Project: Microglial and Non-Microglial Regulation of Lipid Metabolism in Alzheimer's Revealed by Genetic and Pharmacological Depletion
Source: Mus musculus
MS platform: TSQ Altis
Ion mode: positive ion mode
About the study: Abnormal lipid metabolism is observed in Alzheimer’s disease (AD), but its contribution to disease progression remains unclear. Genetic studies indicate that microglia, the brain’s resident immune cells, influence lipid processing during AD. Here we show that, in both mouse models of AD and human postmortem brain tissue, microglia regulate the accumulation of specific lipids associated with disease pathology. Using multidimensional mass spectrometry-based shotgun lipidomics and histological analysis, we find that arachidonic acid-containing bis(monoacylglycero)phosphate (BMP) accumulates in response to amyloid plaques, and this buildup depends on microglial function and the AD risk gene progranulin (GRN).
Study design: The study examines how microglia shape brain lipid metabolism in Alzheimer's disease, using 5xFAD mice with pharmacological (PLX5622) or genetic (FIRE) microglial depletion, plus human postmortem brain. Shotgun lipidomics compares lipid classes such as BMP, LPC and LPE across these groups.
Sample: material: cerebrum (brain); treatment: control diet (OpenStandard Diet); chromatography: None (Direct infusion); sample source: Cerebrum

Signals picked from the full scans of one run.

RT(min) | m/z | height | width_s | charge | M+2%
0.32 | 341.1 | 1.7e5 | 4 | - | -
0.32 | 343.1 | 1.4e5 | 4 | - | -
0.32 | 413.2 | 1.0e5 | 9 | - | -
0.32 | 411.2 | 5.8e4 | 9 | - | -
0.32 | 336.1 | 3.3e4 | 4 | - | -
0.32 | 252.1 | 2.7e4 | 10 | - | -
0.32 | 561.5 | 2.1e4 | 14 | - | -
0.32 | 439.4 | 1.9e4 | 7 | - | -
0.32 | 531.2 | 1.5e4 | 4 | - | -
0.32 | 358.4 | 9.5e3 | 5 | - | -
0.32 | 501.8 | 9.3e3 | 5 | - | -
0.32 | 483.6 | 8.0e3 | 6 | - | -
0.33 | 239.1 | 9.0e5 | 5 | 1 | -
0.33 | 233.0 | 7.1e5 | 4 | 1 | -
0.33 | 235.0 | 4.4e5 | 4 | - | -
0.33 | 223.0 | 3.0e5 | 5 | 1 | -
0.33 | 225.0 | 2.9e5 | 4 | - | -
0.33 | 237.0 | 2.8e5 | 4 | 1 | -
0.33 | 230.1 | 2.0e5 | 4 | - | -
0.33 | 226.0 | 1.9e5 | 4 | - | -
0.33 | 231.0 | 9.8e4 | 4 | - | -
0.33 | 576.1 | 8.2e4 | 8 | 1 | 22
0.33 | 232.1 | 5.1e4 | 4 | - | -
0.33 | 579.2 | 4.6e4 | 4 | 1 | -
0.33 | 589.4 | 3.9e4 | 7 | - | -
0.33 | 590.3 | 3.8e4 | 5 | - | -
0.33 | 588.3 | 3.7e4 | 5 | - | -
0.33 | 586.2 | 3.5e4 | 5 | - | -
0.33 | 577.9 | 3.2e4 | 7 | - | -
0.33 | 581.3 | 3.1e4 | 10 | - | -
0.33 | 583.3 | 3.0e4 | 4 | 1 | -
0.33 | 228.1 | 3.0e4 | 10 | - | -
0.33 | 378.5 | 2.6e4 | 5 | - | -
0.33 | 222.1 | 2.5e4 | 4 | - | -
0.33 | 403.5 | 2.5e4 | 9 | - | -
0.33 | 593.0 | 2.2e4 | 9 | - | -
0.33 | 496.2 | 2.2e4 | 6 | - | -
0.33 | 401.7 | 2.1e4 | 11 | - | -
0.33 | 359.9 | 1.9e4 | 3 | - | -
0.33 | 493.0 | 1.7e4 | 8 | - | -
0.33 | 592.5 | 1.6e4 | 5 | - | -
0.33 | 514.5 | 1.3e4 | 7 | - | -
0.33 | 485.7 | 1.2e4 | 8 | - | -
0.33 | 204.1 | 1.1e4 | 8 | - | -
0.33 | 498.4 | 1.1e4 | 13 | - | -
0.33 | 512.7 | 1.0e4 | 12 | - | -
0.35 | 408.1 | 4.2e4 | 6 | - | -
0.35 | 501.2 | 3.9e4 | 5 | - | -
0.35 | 471.0 | 3.3e4 | 7 | - | -
0.35 | 499.1 | 3.1e4 | 4 | - | -
0.35 | 441.2 | 2.4e4 | 7 | - | -
0.35 | 396.7 | 1.9e4 | 10 | - | -
0.35 | 443.5 | 1.7e4 | 5 | - | -
0.35 | 597.6 | 1.5e4 | 10 | - | -
0.35 | 494.4 | 1.4e4 | 7 | - | -
0.36 | 157.0 | 1.4e6 | 4 | - | -
0.36 | 158.0 | 1.2e6 | 4 | 1 | 2
0.36 | 173.0 | 9.0e5 | 4 | - | -
0.36 | 174.1 | 8.4e5 | 4 | - | -
0.36 | 169.0 | 8.0e5 | 4 | 1 | -
0.36 | 171.0 | 6.7e5 | 4 | 1 | -
0.36 | 393.1 | 6.0e5 | 4 | 1 | 27
0.36 | 155.0 | 5.6e5 | 4 | 1 | -
0.36 | 175.0 | 4.6e5 | 4 | 1 | -
0.36 | 167.0 | 2.7e5 | 4 | 1 | -
0.36 | 164.0 | 2.7e5 | 4 | - | -
0.36 | 177.0 | 2.3e5 | 4 | - | -
0.36 | 329.1 | 2.1e5 | 4 | 1 | -
0.36 | 165.0 | 1.8e5 | 4 | - | -
0.36 | 391.9 | 1.6e5 | 4 | - | -
0.36 | 328.2 | 1.4e5 | 4 | - | -
0.36 | 331.1 | 1.4e5 | 4 | - | -
0.36 | 391.3 | 1.2e5 | 5 | - | -
0.36 | 153.0 | 1.1e5 | 4 | - | -
0.36 | 178.0 | 6.5e4 | 4 | - | -
0.36 | 166.0 | 6.1e4 | 4 | - | -
0.36 | 389.1 | 3.4e4 | 8 | - | -
0.36 | 451.2 | 3.4e4 | 4 | - | -
0.36 | 154.1 | 2.4e4 | 6 | - | -
0.36 | 445.3 | 2.1e4 | 7 | - | -
0.36 | 346.1 | 1.7e4 | 12 | - | -
0.36 | 428.8 | 1.5e4 | 10 | - | -
0.36 | 526.1 | 1.3e4 | 9 | - | -
0.36 | 458.9 | 1.3e4 | 5 | - | -
0.36 | 162.0 | 9.8e3 | 13 | - | -
0.36 | 256.0 | 8.6e3 | 4 | - | -
0.38 | 253.1 | 1.3e5 | 5 | - | -
0.38 | 473.4 | 4.1e4 | 5 | - | -
0.38 | 468.9 | 3.9e4 | 5 | - | -
0.38 | 467.2 | 3.7e4 | 5 | - | -
0.38 | 477.1 | 2.5e4 | 9 | - | -
0.38 | 474.1 | 2.4e4 | 7 | 1 | -
0.38 | 475.3 | 2.2e4 | 5 | - | -
0.38 | 466.3 | 1.6e4 | 5 | 1 | -
0.38 | 504.8 | 1.2e4 | 6 | - | -
0.39 | 509.0 | 2.0e4 | 5 | - | -
0.39 | 539.1 | 1.8e4 | 11 | - | -
0.39 | 520.2 | 1.2e4 | 5 | - | -
0.39 | 465.5 | 9.7e3 | 11 | - | -
0.39 | 594.5 | 8.8e3 | 6 | - | -
